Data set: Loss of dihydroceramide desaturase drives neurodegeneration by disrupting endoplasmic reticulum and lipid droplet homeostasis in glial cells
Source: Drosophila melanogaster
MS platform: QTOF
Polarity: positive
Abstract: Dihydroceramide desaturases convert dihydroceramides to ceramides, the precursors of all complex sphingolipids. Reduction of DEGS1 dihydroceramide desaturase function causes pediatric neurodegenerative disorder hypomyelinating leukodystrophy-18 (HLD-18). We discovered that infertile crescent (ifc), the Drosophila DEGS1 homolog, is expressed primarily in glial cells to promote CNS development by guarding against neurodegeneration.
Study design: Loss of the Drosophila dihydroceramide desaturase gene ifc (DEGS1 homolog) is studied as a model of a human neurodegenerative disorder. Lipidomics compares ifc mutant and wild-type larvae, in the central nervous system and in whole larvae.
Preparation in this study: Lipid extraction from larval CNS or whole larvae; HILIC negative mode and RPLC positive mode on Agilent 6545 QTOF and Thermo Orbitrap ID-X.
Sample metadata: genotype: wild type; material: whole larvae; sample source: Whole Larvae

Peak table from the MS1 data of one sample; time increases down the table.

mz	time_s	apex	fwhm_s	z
220.935	1074	1.9e3	19	-
752.601	1074	1.6e3	7	-
64.006	1075	1.6e3	24	-
792.595	1075	1.9e3	5	1
569.569	1076	1.5e3	21	-
568.566	1077	2.8e3	17	-
813.559	1078	1.5e3	6	-
160.181	1079	3.4e3	45	-
425.214	1080	2.1e3	51	-
578.660	1081	2.2e3	7	-
655.470	1081	4.1e3	9	1
634.541	1082	3.7e3	9	1
639.496	1082	6.0e3	10	1
146.165	1082	4.5e3	49	-
559.517	1085	5.1e3	10	1
490.425	1085	1.7e3	11	-
624.640	1085	5.8e3	10	1
562.517	1085	1.7e3	6	-
574.508	1086	1.6e3	7	-
593.418	1086	9.5e3	6	1
656.582	1087	3.3e3	6	1
642.565	1087	2.0e3	6	1
595.588	1087	1.7e3	10	-
327.254	1087	1.6e3	7	-
805.579	1087	1.3e3	7	1
810.598	1090	3.0e3	7	1
619.433	1093	8.2e3	6	1
682.597	1093	2.2e3	6	-
601.480	1093	1.4e3	16	-
668.583	1094	1.4e3	6	-
814.632	1094	2.1e3	10	1
574.516	1094	1.8e3	9	1
129.139	1095	1.6e3	55	-
704.556	1096	1.6e3	6	-
604.527	1100	1.5e3	9	1
629.475	1101	8.6e3	6	1
645.449	1101	6.5e3	6	1
546.524	1101	9.1e3	6	1
708.613	1101	2.1e3	6	1
665.654	1102	2.2e3	7	-
